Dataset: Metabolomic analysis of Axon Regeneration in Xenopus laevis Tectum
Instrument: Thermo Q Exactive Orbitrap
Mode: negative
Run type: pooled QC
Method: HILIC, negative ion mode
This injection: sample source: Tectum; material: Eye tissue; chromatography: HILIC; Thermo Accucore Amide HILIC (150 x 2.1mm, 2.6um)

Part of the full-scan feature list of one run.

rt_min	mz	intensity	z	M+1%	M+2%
4.97	381.1607	1.5e5	-	-	-
4.97	155.8734	1.4e5	-	-	-
4.97	250.1119	1.4e5	-	-	-
4.97	217.8654	1.3e5	-	-	-
4.97	156.0559	1.2e5	-	-	-
4.97	246.1250	1.2e5	-	-	-
4.97	495.7299	1.2e5	-	-	-
4.97	179.8398	9.4e4	-	-	-
4.97	789.4561	6.7e4	-	-	-
4.97	219.0905	5.1e4	-	-	-
4.97	90.5178	5.0e4	-	-	-
5.00	138.9794	3.2e4	-	-	-
5.05	204.9439	2.1e5	-	-	-
5.05	138.8592	1.7e5	-	-	-
5.05	188.9329	1.2e5	-	-	-
5.05	249.9422	1.0e5	-	-	-
5.05	184.0742	8.6e4	-	-	-
5.05	260.1407	8.1e4	-	-	-
5.05	228.9943	6.6e4	-	-	-
5.07	125.8984	2.2e5	-	-	-
5.07	443.6795	2.1e5	-	-	-
5.07	155.8736	2.0e5	-	-	-
5.07	148.0068	2.0e5	-	-	-
5.07	189.8579	1.9e5	-	-	-
5.07	898.3379	1.8e5	-	-	-
5.07	217.8658	1.8e5	-	-	-
5.07	181.8370	1.8e5	-	-	-
5.07	497.7274	1.8e5	-	-	-
5.07	125.8724	1.8e5	-	-	-
5.07	267.8486	1.8e5	-	-	-
5.07	126.8802	1.7e5	-	-	-
5.07	499.7246	1.7e5	-	-	-
5.07	415.6480	1.6e5	-	-	-
5.07	92.9270	1.5e5	-	-	-
5.07	135.9703	1.5e5	-	-	-
5.07	212.9792	1.3e5	-	-	-
5.07	128.8774	1.3e5	-	-	-
5.07	209.0618	1.3e5	-	-	-
5.07	469.7139	1.3e5	-	-	-
5.07	179.8401	1.2e5	-	-	-
5.07	256.8224	1.1e5	-	-	-
5.07	467.7165	1.0e5	-	-	-
5.07	258.8195	9.9e4	-	-	-
5.07	471.7106	9.7e4	-	-	-
5.07	253.8273	9.2e4	-	-	-
5.07	162.8418	9.0e4	-	-	-
5.07	409.6573	9.0e4	-	-	-
5.07	71.0127	8.1e4	-	-	-
5.07	495.7306	8.1e4	-	-	-
5.07	299.8668	7.8e4	-	-	-
5.07	128.0345	7.8e4	-	-	-
5.07	501.7212	7.7e4	-	-	-
5.07	224.0777	7.3e4	-	-	-
5.07	174.8646	7.0e4	-	-	-
5.07	238.0935	6.7e4	-	-	-
5.07	252.1092	6.5e4	-	-	-
5.07	169.8737	6.3e4	-	-	-
5.07	174.0453	6.2e4	-	-	-
5.07	104.9529	5.8e4	-	-	-
5.07	117.0548	5.0e4	-	-	-
5.07	789.4908	3.5e4	-	-	-
5.07	245.9479	3.4e4	-	-	-
5.07	125.0236	2.9e4	-	-	-
5.07	225.8975	2.4e4	-	-	-
5.09	993.7397	1.8e4	-	-	-
5.18	84.9502	2.0e5	-	-	-
5.18	125.8985	2.0e5	-	-	-
5.18	148.0070	2.0e5	-	-	-
5.18	203.8446	1.9e5	-	-	-
5.18	161.8496	1.8e5	-	-	-
5.18	222.0807	1.8e5	-	-	-
5.18	189.8581	1.8e5	-	-	-
5.18	182.8967	1.6e5	-	-	-
5.18	174.9558	1.6e5	-	-	-
5.18	236.0965	1.6e5	-	-	-
5.18	116.9278	1.3e5	-	-	-
5.18	199.7999	1.3e5	-	-	-
5.18	231.9321	1.2e5	-	-	-
5.18	215.8689	1.2e5	-	-	-
5.18	265.8518	9.4e4	-	-	-
5.18	87.0077	8.1e4	-	-	-
5.18	94.9242	7.4e4	-	-	-
5.18	92.9271	7.4e4	-	-	-
5.18	245.9479	6.1e4	-	-	-
5.18	184.0744	5.9e4	-	-	-
5.18	217.8660	5.5e4	-	-	-
5.18	258.8199	5.4e4	-	-	-
5.18	497.7278	4.9e4	-	-	-
5.18	194.9887	3.7e4	-	-	-
5.18	225.8975	3.7e4	-	-	-
5.18	114.9891	3.6e4	-	-	-
5.18	172.0631	3.6e4	-	-	-
5.18	240.8560	3.2e4	-	-	-
5.18	287.1523	3.2e4	-	-	-
5.18	183.0046	3.0e4	-	-	-
5.18	87.7242	2.4e4	-	-	-
5.18	233.9312	1.8e4	-	-	-
5.19	130.0504	2.0e5	-	-	-
5.19	114.0166	1.7e5	-	-	-
5.19	204.9442	1.6e5	-	-	-
5.19	235.9266	1.5e5	-	-	-
5.19	159.8448	1.1e5	-	-	-
5.19	140.9855	9.4e4	-	-	-
5.19	103.0140	8.7e4	-	-	-
5.19	249.9424	8.3e4	-	-	-
5.19	188.9331	7.9e4	-	-	-
5.19	68.9946	7.0e4	-	-	-
5.19	162.9820	6.4e4	-	-	-
5.19	256.8226	5.9e4	-	-	-
5.19	116.0345	4.8e4	-	-	-
5.19	115.0393	4.7e4	-	-	-
5.19	238.8586	4.7e4	-	-	-
5.19	194.9242	4.6e4	-	-	-
5.19	121.0287	4.5e4	-	-	-
5.19	111.0191	4.4e4	-	-	-
5.19	261.8137	3.8e4	-	-	-
5.19	134.0466	3.8e4	-	-	-
5.19	145.9412	3.2e4	-	-	-
5.19	134.0718	2.6e4	-	-	-
5.19	151.0256	1.8e4	-	-	-
5.19	143.0343	1.2e4	-	-	-
5.21	137.0083	2.2e5	-	-	-
5.21	84.0079	1.5e5	-	-	-
5.21	88.0029	1.4e5	-	-	-
5.21	91.9978	1.3e5	-	-	-
5.21	138.8592	1.2e5	-	-	-
5.21	121.0133	6.1e4	-	-	-
5.21	87.7193	5.2e4	-	-	-
5.21	145.0500	4.9e4	-	-	-
5.21	87.7215	4.5e4	-	-	-
5.21	196.9466	4.4e4	-	-	-
5.21	203.9471	3.7e4	-	-	-
5.21	126.9794	3.4e4	-	-	-
5.21	87.7211	3.2e4	-	-	-
5.26	113.9880	2.2e5	-	-	-
5.26	182.0224	2.2e5	-	-	-
5.26	184.8863	2.2e5	-	-	-
5.26	130.0502	2.1e5	-	-	-
5.26	135.9703	2.1e5	-	-	-
5.26	381.1611	2.0e5	-	-	-
5.26	128.8773	2.0e5	-	-	-
5.26	171.8707	1.9e5	-	-	-
5.26	244.0962	1.8e5	-	-	-
5.26	129.9622	1.8e5	-	-	-
5.26	168.8753	1.8e5	-	-	-
5.26	206.0129	1.7e5	-	-	-
5.26	125.8983	1.7e5	-	-	-
5.26	186.8834	1.5e5	-	-	-
5.26	272.0097	1.4e5	-	-	-
5.26	212.9792	1.4e5	-	-	-
5.26	202.8921	1.3e5	-	-	-
5.26	100.0030	1.3e5	-	-	-
5.26	194.9152	1.3e5	-	-	-
5.26	156.0562	1.3e5	-	-	-
5.26	104.9529	1.2e5	-	-	-
5.26	120.9280	1.1e5	-	-	-
5.26	169.8738	1.1e5	-	-	-
5.26	127.8966	1.1e5	-	-	-
5.26	126.9350	1.0e5	-	-	-
5.26	178.9040	9.5e4	-	-	-
5.26	252.1094	9.4e4	-	-	-
5.26	157.8716	9.0e4	-	-	-
5.26	209.0620	8.7e4	-	-	-
5.26	244.9859	8.4e4	-	-	-
5.26	179.9026	8.0e4	-	-	-
5.26	128.9323	7.9e4	-	-	-
5.26	144.9913	7.7e4	-	-	-
5.26	264.8617	7.2e4	-	-	-
5.26	192.8632	7.1e4	-	-	-
5.26	142.9812	7.0e4	-	-	-
5.26	383.1578	7.0e4	-	-	-
5.26	105.9596	6.7e4	-	-	-
5.26	162.9024	6.7e4	-	-	-
5.26	144.9769	6.6e4	-	-	-
5.26	142.9746	6.1e4	-	-	-
5.26	228.9945	6.1e4	-	-	-
5.26	133.0400	5.4e4	-	-	-
5.26	186.9179	5.1e4	-	-	-
5.26	112.8952	5.1e4	-	-	-
5.26	293.1770	5.0e4	-	-	-
5.26	92.9738	4.6e4	-	-	-
5.26	221.8009	4.5e4	-	-	-
5.26	328.1289	4.4e4	-	-	-
5.26	107.9929	4.2e4	-	-	-
5.26	150.0668	4.1e4	-	-	-
5.26	265.9895	3.8e4	-	-	-
5.26	286.8543	3.7e4	-	-	-
5.26	300.0976	3.5e4	-	-	-
5.26	137.0907	3.2e4	-	-	-
5.26	191.9288	3.1e4	-	-	-
5.26	299.9739	3.1e4	-	-	-
5.26	87.7253	3.0e4	-	-	-
5.26	124.8850	2.4e4	-	-	-
5.26	182.8342	2.3e4	-	-	-
5.26	87.7266	2.1e4	-	-	-
5.26	145.9490	1.9e4	-	-	-
5.37	204.9439	2.2e5	-	-	-
5.37	89.0234	2.1e5	-	-	-
5.37	244.0961	2.1e5	-	-	-
5.37	189.9313	2.0e5	-	-	-
5.37	254.1251	1.9e5	-	-	-
5.37	282.0384	1.9e5	-	-	-
5.37	114.0165	1.9e5	-	-	-
5.37	84.9501	1.9e5	-	-	-
5.37	125.8983	1.8e5	-	-	-
5.37	272.0096	1.8e5	-	-	-
5.37	256.0500	1.7e5	-	-	-
5.37	321.2112	1.6e5	-	-	-
5.37	235.9263	1.6e5	-	-	-
5.37	75.0076	1.6e5	-	-	-
5.37	194.1032	1.5e5	-	-	-
5.37	179.0557	1.5e5	-	-	-
5.37	130.0502	1.5e5	-	-	-
5.37	250.1121	1.4e5	-	-	-
5.37	202.8920	1.3e5	-	-	-
5.37	194.9150	1.2e5	-	-	-
5.37	140.9854	1.2e5	-	-	-
5.37	222.0804	1.2e5	-	-	-
5.37	174.8645	1.2e5	-	-	-
5.37	192.0512	1.0e5	-	-	-
5.37	212.9792	1.0e5	-	-	-
5.37	120.9280	9.7e4	-	-	-
5.37	188.9328	8.7e4	-	-	-
5.37	192.9287	8.6e4	-	-	-
5.37	179.9024	8.6e4	-	-	-
5.37	217.0299	8.5e4	-	-	-
5.37	136.1067	8.1e4	-	-	-
5.37	84.0080	8.0e4	-	-	-
5.37	249.9422	7.9e4	-	-	-
5.37	169.8735	7.3e4	-	-	-
5.37	144.9911	6.6e4	-	-	-
5.37	192.8631	6.4e4	-	-	-
5.37	171.8705	6.4e4	-	-	-
5.37	231.9319	6.2e4	-	-	-
5.37	204.8891	5.8e4	-	-	-
5.37	214.9192	5.8e4	-	-	-
5.37	286.8542	5.3e4	-	-	-
5.37	146.0452	5.2e4	-	-	-
5.37	276.0183	4.5e4	-	-	-
5.37	293.1766	4.4e4	-	-	-
5.37	145.0499	4.1e4	-	-	-
5.37	142.8960	4.0e4	-	-	-
5.37	161.0715	3.3e4	-	-	-
5.37	151.0255	3.3e4	-	-	-
5.37	131.0346	3.2e4	-	-	-
5.37	789.5104	3.1e4	-	-	-
5.37	166.9150	2.0e4	-	-	-
5.37	144.9425	1.9e4	-	-	-
5.37	263.8647	1.6e4	-	-	-
5.39	87.7251	3.1e4	-	-	-
5.44	136.9090	2.2e5	-	-	-
5.44	236.0962	2.1e5	-	-	-
5.44	157.8719	2.1e5	-	-	-
5.44	244.0961	2.1e5	-	-	-
5.44	146.9379	2.0e5	-	-	-
5.44	206.0128	2.0e5	-	-	-
5.44	204.9440	2.0e5	-	-	-
5.44	184.8862	1.9e5	-	-	-
5.44	182.0222	1.9e5	-	-	-
5.44	196.9468	1.9e5	-	-	-
5.44	110.8980	1.8e5	-	-	-
5.44	202.8920	1.7e5	-	-	-
5.44	194.9151	1.7e5	-	-	-
5.44	113.9880	1.7e5	-	-	-
5.44	179.0557	1.6e5	-	-	-
5.44	246.1251	1.6e5	-	-	-
5.44	221.8006	1.6e5	-	-	-
5.44	272.0096	1.6e5	-	-	-
5.44	222.0804	1.5e5	-	-	-
5.44	215.1383	1.5e5	-	-	-
5.44	282.0383	1.5e5	-	-	-
5.44	116.9276	1.4e5	-	-	-
5.44	168.8750	1.3e5	-	-	-
5.44	166.8327	1.3e5	-	-	-
5.44	186.8832	1.2e5	-	-	-
5.44	274.8906	1.2e5	-	-	-
5.44	212.9791	1.2e5	-	-	-
5.44	127.8965	1.2e5	-	-	-
5.44	189.9313	1.2e5	-	-	-
5.44	192.0511	1.1e5	-	-	-
5.44	179.9023	1.1e5	-	-	-
5.44	223.7985	1.1e5	-	-	-
5.44	157.8705	9.9e4	-	-	-
5.44	244.9858	9.8e4	-	-	-
5.44	264.1360	9.7e4	-	-	-
5.44	391.1899	9.6e4	-	-	-
5.44	159.8688	9.4e4	-	-	-
5.44	162.9818	9.1e4	-	-	-
5.44	219.0909	8.8e4	-	-	-
5.44	225.7959	8.7e4	-	-	-
5.44	186.9179	8.4e4	-	-	-
5.44	126.9350	8.3e4	-	-	-
5.44	171.8706	8.2e4	-	-	-
5.44	103.0139	8.0e4	-	-	-
5.44	178.9038	7.9e4	-	-	-
5.44	228.9942	7.8e4	-	-	-
5.44	248.9608	7.6e4	-	-	-
5.44	224.0775	7.3e4	-	-	-
5.44	88.0029	7.0e4	-	-	-
5.44	196.9122	6.5e4	-	-	-
5.44	209.0617	6.4e4	-	-	-
5.44	274.0068	6.2e4	-	-	-
5.44	172.0270	6.0e4	-	-	-
5.44	287.1520	5.6e4	-	-	-
5.44	328.1285	5.6e4	-	-	-
5.44	264.8616	5.6e4	-	-	-
5.44	258.9163	5.6e4	-	-	-
5.44	105.9594	5.3e4	-	-	-
5.44	296.8829	5.3e4	-	-	-
5.44	144.9227	5.3e4	-	-	-
5.44	345.1841	5.0e4	-	-	-
5.44	164.8994	4.9e4	-	-	-
5.44	280.9089	4.8e4	-	-	-
5.44	421.2276	4.5e4	-	-	-
5.44	266.0888	4.3e4	-	-	-
5.44	178.9769	4.2e4	-	-	-
5.44	188.9149	4.1e4	-	-	-
5.44	94.9894	4.0e4	-	-	-
5.44	118.0038	3.8e4	-	-	-
5.44	270.8802	3.6e4	-	-	-
5.44	94.9240	3.4e4	-	-	-
5.44	122.9250	3.3e4	-	-	-
5.44	224.8035	3.2e4	-	-	-
5.44	87.7251	3.0e4	-	-	-
5.44	327.0362	2.9e4	-	-	-
5.44	314.1130	2.9e4	-	-	-
5.44	358.8523	2.5e4	-	-	-
5.44	168.9890	2.5e4	-	-	-
5.44	206.9445	2.3e4	-	-	-
5.44	285.0367	2.2e4	-	-	-
5.44	332.8492	2.0e4	-	-	-
5.44	332.1236	1.8e4	-	-	-
5.45	172.0915	1.7e5	-	-	-
5.45	184.0193	5.0e4	-	-	-
5.45	248.8875	3.9e4	-	-	-
5.45	264.9350	3.5e4	-	-	-
5.45	150.9409	2.4e4	-	-	-
5.45	386.0756	2.2e4	-	-	-
5.47	118.9298	1.1e5	-	-	-
5.47	635.7662	1.1e4	-	-	-
5.49	993.5434	3.4e4	-	-	-
5.49	87.7280	2.3e4	-	-	-
5.49	87.7270	2.0e4	-	-	-
5.49	87.7264	1.7e4	-	-	-
5.51	160.8429	1.9e5	-	-	-
5.51	108.9010	1.8e5	-	-	-
5.51	293.0498	1.5e5	-	-	-
5.51	246.1250	1.2e5	-	-	-
5.51	157.8705	1.1e5	-	-	-
5.51	68.9945	9.9e4	-	-	-
5.51	263.0181	8.9e4	-	-	-
5.51	254.1070	5.0e4	-	-	-
5.51	182.9881	4.6e4	-	-	-
5.51	275.0078	4.2e4	-	-	-
5.51	265.9892	4.2e4	-	-	-
5.51	194.9884	3.8e4	-	-	-
5.51	129.9749	3.7e4	-	-	-
5.51	110.9991	3.4e4	-	-	-
5.51	208.0597	3.3e4	-	-	-
5.51	185.0217	3.2e4	-	-	-
5.51	236.0872	3.1e4	-	-	-
5.51	145.0498	3.1e4	-	-	-
5.51	789.5358	2.7e4	-	-	-
5.51	344.9798	2.4e4	-	-	-
5.51	634.8162	1.9e4	-	-	-
5.51	293.0072	1.9e4	-	-	-
5.51	311.1693	1.5e4	-	-	-
5.51	422.2313	1.4e4	-	-	-
5.51	159.0655	1.1e4	-	-	-
5.56	70.6104	5.1e3	-	-	-
5.58	162.8384	2.2e5	-	-	-
5.58	104.9527	1.9e4	-	-	-
5.58	87.7169	5.8e3	-	-	-
5.59	210.9314	6.8e3	-	-	-
5.59	225.8972	5.1e3	-	-	-
5.59	258.9849	4.2e3	-	-	-
5.65	170.8703	2.1e5	-	-	-
5.65	214.1348	2.0e5	-	-	-
5.65	89.0233	1.9e5	-	-	-
5.65	186.1033	1.6e5	1	16	-
5.65	200.1190	1.5e5	-	-	-
5.65	155.8734	1.5e5	-	-	-
5.65	125.8993	1.5e5	-	-	-
5.65	256.0498	1.4e5	-	-	-
5.65	138.8593	1.3e5	-	-	-
5.65	84.9500	1.0e5	-	-	-
5.65	223.0499	9.9e4	-	-	-
5.65	125.8982	9.8e4	-	-	-
5.65	104.9528	8.9e4	-	-	-
5.65	245.0436	6.6e4	-	-	-
5.65	258.9162	6.0e4	-	-	-
5.65	128.0344	5.8e4	-	-	-
5.65	225.7958	5.7e4	-	-	-
5.65	223.7986	5.7e4	-	-	-
5.65	157.8718	5.4e4	-	-	-
5.65	92.9269	5.2e4	-	-	-
5.65	206.0127	4.2e4	-	-	-
5.65	248.8873	4.1e4	-	-	-
5.65	186.9178	3.9e4	-	-	-
5.65	127.8964	3.7e4	-	-	-
